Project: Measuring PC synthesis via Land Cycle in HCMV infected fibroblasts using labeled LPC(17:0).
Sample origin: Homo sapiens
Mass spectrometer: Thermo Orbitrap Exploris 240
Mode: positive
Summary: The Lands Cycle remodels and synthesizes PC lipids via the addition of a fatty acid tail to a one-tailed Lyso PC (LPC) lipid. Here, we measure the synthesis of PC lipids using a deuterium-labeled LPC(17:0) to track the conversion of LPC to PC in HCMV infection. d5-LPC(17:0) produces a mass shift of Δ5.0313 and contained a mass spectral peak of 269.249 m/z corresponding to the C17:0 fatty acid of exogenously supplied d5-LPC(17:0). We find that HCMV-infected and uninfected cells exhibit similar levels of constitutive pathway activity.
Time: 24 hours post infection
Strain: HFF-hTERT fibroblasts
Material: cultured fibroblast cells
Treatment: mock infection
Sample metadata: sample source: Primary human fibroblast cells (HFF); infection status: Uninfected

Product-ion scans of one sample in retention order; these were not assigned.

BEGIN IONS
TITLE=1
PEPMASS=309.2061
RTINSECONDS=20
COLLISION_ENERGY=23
51.070 77
52.674 100
61.158 88
71.367 92
76.560 84
112.654 81
126.682 76
128.558 82
129.562 87
168.316 94
208.055 89
279.111 80
END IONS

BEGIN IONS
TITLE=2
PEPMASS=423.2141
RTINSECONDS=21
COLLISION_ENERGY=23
104.857 6
140.820 6
208.971 7
239.291 7
258.287 7
423.214 100
END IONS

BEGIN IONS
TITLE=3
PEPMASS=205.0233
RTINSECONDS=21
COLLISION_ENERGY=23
46.986 11
69.060 10
88.978 23
120.971 12
203.085 54
205.023 100
END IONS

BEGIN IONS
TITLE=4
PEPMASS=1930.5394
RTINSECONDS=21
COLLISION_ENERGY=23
166.807 83
288.818 81
884.500 88
1722.929 100
END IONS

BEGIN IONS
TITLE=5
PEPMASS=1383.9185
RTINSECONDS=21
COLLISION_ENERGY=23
144.876 81
150.193 96
437.293 100
470.965 87
612.975 81
639.161 85
END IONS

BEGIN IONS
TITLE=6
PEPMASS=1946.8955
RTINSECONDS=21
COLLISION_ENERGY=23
179.919 52
182.649 61
190.221 52
202.089 100
266.234 60
373.583 58
478.901 59
1357.143 70
1630.473 59
END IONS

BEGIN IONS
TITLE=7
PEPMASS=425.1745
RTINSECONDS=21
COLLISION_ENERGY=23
111.111 62
237.985 41
266.300 57
291.268 49
425.176 100
END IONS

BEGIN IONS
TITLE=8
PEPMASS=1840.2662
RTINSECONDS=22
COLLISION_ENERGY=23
156.763 65
202.089 100
257.867 57
1154.705 63
1646.467 64
END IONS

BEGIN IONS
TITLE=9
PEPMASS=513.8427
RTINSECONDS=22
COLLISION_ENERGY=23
339.096 93
425.261 100
END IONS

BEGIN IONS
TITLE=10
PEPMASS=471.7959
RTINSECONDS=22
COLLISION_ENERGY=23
60.897 85
66.999 85
75.020 97
161.953 100
167.027 80
189.964 97
382.307 92
END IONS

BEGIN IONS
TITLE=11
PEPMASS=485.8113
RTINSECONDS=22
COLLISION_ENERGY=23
97.036 52
122.143 43
202.066 100
218.968 44
255.828 44
350.238 56
389.717 50
END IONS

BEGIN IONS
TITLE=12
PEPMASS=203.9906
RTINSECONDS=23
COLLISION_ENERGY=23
63.004 12
69.084 13
88.978 12
103.979 14
203.991 100
END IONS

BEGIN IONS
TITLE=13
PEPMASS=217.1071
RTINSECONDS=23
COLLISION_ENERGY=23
144.043 17
155.070 31
188.035 17
217.107 100
END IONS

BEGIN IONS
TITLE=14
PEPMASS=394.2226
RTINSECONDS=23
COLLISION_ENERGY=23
50.742 95
52.840 97
60.487 89
76.689 94
109.673 82
150.634 100
193.453 83
209.690 100
233.820 87
END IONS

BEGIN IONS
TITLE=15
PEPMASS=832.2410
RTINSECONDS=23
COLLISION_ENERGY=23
107.967 12
113.981 8
134.966 9
161.021 9
170.053 8
191.158 11
202.089 16
239.095 18
281.050 15
299.063 27
341.017 12
355.070 100
359.031 15
429.089 21
503.108 18
706.549 11
END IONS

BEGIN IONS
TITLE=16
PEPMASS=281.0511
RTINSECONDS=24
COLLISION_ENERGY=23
51.911 55
202.066 100
281.051 94
END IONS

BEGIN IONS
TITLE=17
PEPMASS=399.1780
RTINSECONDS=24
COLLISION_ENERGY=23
65.052 3
74.080 2
104.120 2
113.839 2
170.004 2
224.016 2
295.318 2
399.178 100
END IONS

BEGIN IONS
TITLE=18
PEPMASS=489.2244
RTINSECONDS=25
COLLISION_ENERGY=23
87.089 7
91.999 7
117.917 8
139.898 7
397.400 8
418.995 9
489.225 100
END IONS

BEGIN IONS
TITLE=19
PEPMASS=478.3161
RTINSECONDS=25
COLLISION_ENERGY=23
54.380 91
55.283 88
63.483 91
65.652 98
66.835 89
68.131 99
69.852 100
91.244 82
102.826 89
102.977 96
124.859 80
125.567 87
207.723 98
END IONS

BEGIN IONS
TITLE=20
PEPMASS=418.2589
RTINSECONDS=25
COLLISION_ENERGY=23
74.930 84
88.978 89
141.000 76
370.347 80
380.375 100
END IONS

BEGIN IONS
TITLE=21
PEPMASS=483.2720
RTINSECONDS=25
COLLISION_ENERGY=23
264.171 92
264.961 91
299.780 100
351.422 90
END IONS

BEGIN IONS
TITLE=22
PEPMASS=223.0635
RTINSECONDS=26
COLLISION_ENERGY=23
57.695 13
59.724 12
61.178 12
62.237 12
67.794 12
73.157 13
87.263 14
113.384 12
122.576 13
126.779 11
151.602 10
203.236 12
223.064 100
END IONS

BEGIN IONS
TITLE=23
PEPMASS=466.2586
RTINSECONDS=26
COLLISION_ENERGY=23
182.907 88
251.748 77
326.970 100
372.219 96
END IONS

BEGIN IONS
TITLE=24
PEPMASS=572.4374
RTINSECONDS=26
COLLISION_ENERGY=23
129.159 87
193.083 78
207.925 79
217.007 100
335.050 90
412.257 92
END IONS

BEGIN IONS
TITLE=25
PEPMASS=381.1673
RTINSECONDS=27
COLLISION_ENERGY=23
54.984 7
60.783 6
71.604 7
96.563 6
106.702 6
125.364 6
127.558 7
165.156 6
192.540 8
345.513 7
381.167 100
END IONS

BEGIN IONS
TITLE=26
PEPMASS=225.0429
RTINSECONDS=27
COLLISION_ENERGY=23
64.902 28
128.131 23
225.043 100
END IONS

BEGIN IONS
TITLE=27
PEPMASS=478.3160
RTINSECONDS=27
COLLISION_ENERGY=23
63.028 75
68.042 100
238.093 76
321.822 83
END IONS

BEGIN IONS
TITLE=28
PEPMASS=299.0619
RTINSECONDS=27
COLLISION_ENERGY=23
81.083 49
118.051 48
181.128 56
225.127 56
299.063 100
END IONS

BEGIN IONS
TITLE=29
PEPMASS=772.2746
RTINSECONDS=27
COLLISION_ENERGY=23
107.113 96
127.972 100
130.907 95
252.883 96
257.732 90
615.185 96
END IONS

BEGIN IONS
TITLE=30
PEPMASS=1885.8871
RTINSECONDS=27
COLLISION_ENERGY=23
249.039 100
252.616 100
END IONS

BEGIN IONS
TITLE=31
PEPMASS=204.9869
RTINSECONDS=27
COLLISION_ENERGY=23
72.088 10
74.068 11
88.978 12
124.151 9
172.791 10
180.224 10
202.066 17
202.089 20
204.987 100
END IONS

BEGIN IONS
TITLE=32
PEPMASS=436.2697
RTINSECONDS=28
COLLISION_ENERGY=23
52.680 99
75.711 80
91.082 86
101.991 91
121.782 76
180.702 88
193.446 90
236.711 100
270.266 89
END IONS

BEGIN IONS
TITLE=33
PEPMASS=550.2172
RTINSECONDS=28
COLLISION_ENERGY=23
117.108 97
161.971 75
195.026 78
223.811 92
232.230 83
420.835 100
430.301 93
END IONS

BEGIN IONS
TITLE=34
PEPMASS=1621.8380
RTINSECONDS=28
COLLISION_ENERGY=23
154.566 53
202.089 100
312.494 58
403.251 55
505.346 56
524.822 50
723.568 54
1020.329 51
1036.729 58
1185.286 55
END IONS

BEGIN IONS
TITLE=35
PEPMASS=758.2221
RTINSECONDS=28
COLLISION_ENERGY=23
123.111 5
149.045 13
151.113 4
167.056 10
221.085 17
225.043 5
239.094 19
281.051 24
290.353 4
295.104 5
299.062 100
299.082 7
341.017 5
355.070 38
359.028 40
401.489 4
415.036 38
428.250 4
429.088 62
456.549 4
503.107 49
504.110 5
758.223 6
END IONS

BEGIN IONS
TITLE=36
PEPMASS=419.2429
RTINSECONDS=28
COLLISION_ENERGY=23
59.060 52
85.022 53
152.995 50
163.055 53
202.089 100
211.896 65
296.743 55
END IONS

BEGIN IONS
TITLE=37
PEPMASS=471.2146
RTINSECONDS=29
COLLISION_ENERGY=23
90.073 37
161.952 32
305.134 36
433.133 42
471.215 100
END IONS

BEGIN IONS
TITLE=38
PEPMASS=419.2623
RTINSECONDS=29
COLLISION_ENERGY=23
56.353 86
57.770 75
65.194 87
67.398 94
69.632 87
71.361 84
74.761 82
82.222 96
174.897 100
264.243 81
328.351 88
END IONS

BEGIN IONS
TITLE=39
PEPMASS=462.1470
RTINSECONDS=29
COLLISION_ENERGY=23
62.034 90
93.036 88
134.007 88
188.111 100
192.223 92
END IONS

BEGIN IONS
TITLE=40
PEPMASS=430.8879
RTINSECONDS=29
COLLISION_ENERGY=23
60.001 61
83.997 46
361.028 100
END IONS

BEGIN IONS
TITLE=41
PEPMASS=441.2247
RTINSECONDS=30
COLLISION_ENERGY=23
78.872 4
81.868 4
81.898 3
90.088 4
138.124 4
200.137 4
202.066 9
274.729 4
317.243 4
441.225 100
END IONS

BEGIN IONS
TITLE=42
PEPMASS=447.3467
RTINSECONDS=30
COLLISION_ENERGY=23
60.982 100
72.916 92
74.967 86
118.923 84
158.186 84
258.089 88
271.036 93
END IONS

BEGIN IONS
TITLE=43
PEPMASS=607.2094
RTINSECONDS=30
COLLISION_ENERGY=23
101.947 47
146.932 54
165.852 54
202.066 100
565.680 60
END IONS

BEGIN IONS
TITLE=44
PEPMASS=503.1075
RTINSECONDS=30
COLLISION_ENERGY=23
76.918 18
85.914 16
167.055 41
220.275 19
281.051 31
299.062 100
392.340 21
415.037 61
END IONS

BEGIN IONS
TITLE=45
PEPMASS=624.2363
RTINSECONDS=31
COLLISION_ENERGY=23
90.641 75
92.735 80
116.783 67
202.162 67
239.095 100
273.332 66
312.427 84
END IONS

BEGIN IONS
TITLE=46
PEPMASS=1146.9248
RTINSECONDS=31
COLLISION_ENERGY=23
200.148 45
202.066 100
251.851 51
286.756 53
END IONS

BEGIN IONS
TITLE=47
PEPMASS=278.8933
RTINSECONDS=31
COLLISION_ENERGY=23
80.105 45
80.948 43
94.007 51
108.861 43
202.089 100
275.245 46
END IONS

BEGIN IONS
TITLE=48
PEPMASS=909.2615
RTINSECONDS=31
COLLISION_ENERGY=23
109.075 100
135.154 84
151.120 81
186.847 84
230.985 95
256.732 83
430.087 99
437.144 82
445.046 84
615.186 79
END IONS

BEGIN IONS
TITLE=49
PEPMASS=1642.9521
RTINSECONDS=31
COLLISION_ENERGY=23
185.363 55
194.553 58
202.089 100
250.567 52
366.471 63
392.435 60
679.378 59
831.055 66
898.059 61
1239.040 58
END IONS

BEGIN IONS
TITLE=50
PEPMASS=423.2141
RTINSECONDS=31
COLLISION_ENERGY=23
83.104 6
88.978 7
95.032 6
99.905 6
112.123 6
113.850 7
144.921 7
184.962 7
308.828 6
321.104 7
423.214 100
END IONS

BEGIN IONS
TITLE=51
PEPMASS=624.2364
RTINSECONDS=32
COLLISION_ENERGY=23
134.830 93
154.104 100
200.047 81
230.087 90
274.815 88
488.190 99
490.510 93
526.458 98
612.957 98
616.635 100
END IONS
